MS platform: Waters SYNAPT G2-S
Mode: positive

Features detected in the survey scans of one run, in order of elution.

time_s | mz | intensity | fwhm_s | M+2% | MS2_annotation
605 | 147.0767 | 5.1e3 | 17 | - |
605 | 185.0321 | 4.7e3 | 17 | - |
605 | 207.0141 | 3.2e3 | 17 | - |
605 | 129.0662 | 2.9e3 | 17 | - |
605 | 762.2146 | 2.3e3 | 105 | - |
605 | 423.0840 | 2.1e3 | 17 | - |
605 | 102.0556 | 2.1e3 | 12 | - |
605 | 761.4066 | 1.8e3 | 12 | - |
605 | 128.0822 | 1.7e3 | 17 | - |
609 | 229.1545 | 2.2e4 | 15 | - |
609 | 236.1491 | 4.2e3 | 15 | - |
609 | 422.1039 | 2.4e3 | 15 | - |
614 | 110.0716 | 5.2e4 | 24 | - |
614 | 359.2029 | 5.0e4 | 17 | - |
614 | 156.0770 | 3.4e4 | 24 | - | C6H9N3O2 [M+H]+
614 | 176.1031 | 2.9e4 | 17 | - |
614 | 231.1697 | 1.1e4 | 17 | - |
614 | 216.1228 | 7.9e3 | 17 | - |
614 | 130.0976 | 4.7e3 | 17 | - |
614 | 274.1862 | 2.6e3 | 17 | - |
614 | 663.8533 | 2.0e3 | 17 | - |
614 | 231.9878 | 1.9e3 | 17 | - |
614 | 244.0750 | 1.6e3 | 17 | - |
617 | 146.1179 | 1.5e5 | 17 | - |
617 | 334.1852 | 1.4e5 | 17 | 3 |
617 | 288.1431 | 5.2e3 | 21 | - |
617 | 258.1098 | 5.0e3 | 17 | - |
617 | 302.1588 | 4.1e3 | 17 | - |
617 | 213.1234 | 2.7e3 | 33 | - |
617 | 123.0557 | 2.6e3 | 32 | - |
617 | 240.2323 | 2.5e3 | 37 | - |
617 | 678.2883 | 2.4e3 | 25 | - |
617 | 216.0144 | 1.6e3 | 17 | - |
622 | 248.1125 | 3.3e4 | 17 | - |
622 | 332.1695 | 2.6e4 | 13 | - |
622 | 217.1289 | 8.3e3 | 17 | - |
622 | 288.2276 | 3.9e3 | 17 | - |
622 | 194.1534 | 2.1e3 | 28 | - |
625 | 290.1592 | 4.8e5 | 12 | 2 |
625 | 213.0757 | 1.5e4 | 12 | - |
625 | 176.1284 | 8.3e3 | 17 | - |
625 | 231.0859 | 6.2e3 | 12 | - |
625 | 129.0550 | 4.6e3 | 12 | - |
630 | 160.1334 | 6.8e5 | 15 | 1 | C8H18NO2+
630 | 101.0602 | 6.2e4 | 20 | - |
634 | 128.9538 | 3.5e4 | 25 | - |
634 | 252.1440 | 5.9e3 | 17 | - |
634 | 144.9277 | 4.3e3 | 32 | - |
634 | 234.9173 | 4.1e3 | 20 | - |
634 | 217.1546 | 3.7e3 | 17 | - |
634 | 486.8363 | 2.2e3 | 15 | - |
634 | 356.8552 | 1.6e3 | 20 | - |
637 | 276.1437 | 1.0e5 | 15 | - |
637 | 262.1282 | 1.0e4 | 15 | - |
637 | 198.9741 | 9.4e3 | 20 | - |
637 | 340.8812 | 8.0e3 | 20 | - |
637 | 274.9096 | 7.5e3 | 20 | - |
637 | 380.8731 | 5.4e3 | 20 | - |
637 | 446.8443 | 4.9e3 | 20 | - |
637 | 217.1047 | 4.1e3 | 48 | - |
637 | 195.0026 | 3.8e3 | 15 | - |
637 | 316.9201 | 3.7e3 | 15 | - |
637 | 164.9294 | 2.4e3 | 15 | - |
637 | 552.8075 | 2.2e3 | 20 | - |
642 | 258.1099 | 5.1e5 | 17 | 1 | C8H21NO6P+
642 | 280.0914 | 4.2e5 | 17 | 1 |
642 | 104.1074 | 2.9e5 | 17 | - |
642 | 221.0183 | 1.4e5 | 17 | - |
642 | 334.1851 | 2.5e4 | 17 | - |
642 | 184.0735 | 2.0e4 | 17 | - |
642 | 296.0653 | 1.8e4 | 17 | - |
642 | 311.0083 | 4.1e3 | 13 | - |
642 | 177.0135 | 4.0e3 | 17 | - |
642 | 104.9927 | 3.7e3 | 17 | - |
642 | 342.1126 | 3.4e3 | 20 | - |
642 | 236.9921 | 3.1e3 | 17 | - |
642 | 290.1806 | 2.9e3 | 20 | - |
642 | 394.9900 | 2.8e3 | 13 | - |
642 | 203.1385 | 2.2e3 | 17 | - |
642 | 240.0991 | 2.1e3 | 17 | - |
642 | 198.9954 | 2.0e3 | 17 | - |
645 | 365.1045 | 6.2e5 | 17 | 2 |
645 | 267.0445 | 3.7e4 | 17 | - |
645 | 145.0498 | 1.6e4 | 17 | - |
645 | 289.0262 | 1.2e4 | 17 | - |
645 | 325.1120 | 1.2e4 | 17 | - |
645 | 707.2179 | 1.2e4 | 17 | - |
645 | 381.0779 | 9.1e3 | 21 | - |
645 | 163.0601 | 8.8e3 | 17 | - |
645 | 245.0625 | 6.5e3 | 17 | - |
645 | 147.0029 | 6.5e3 | 17 | - |
645 | 207.0239 | 4.6e3 | 17 | - |
645 | 127.0392 | 4.4e3 | 17 | - |
645 | 342.1379 | 3.4e3 | 17 | - |
645 | 324.1271 | 2.0e3 | 17 | - |
645 | 162.0760 | 2.0e3 | 17 | - |
645 | 373.0081 | 2.0e3 | 17 | - |
645 | 283.0181 | 1.9e3 | 17 | - |
645 | 364.1198 | 1.8e3 | 20 | - |
645 | 360.1475 | 1.7e3 | 17 | - |
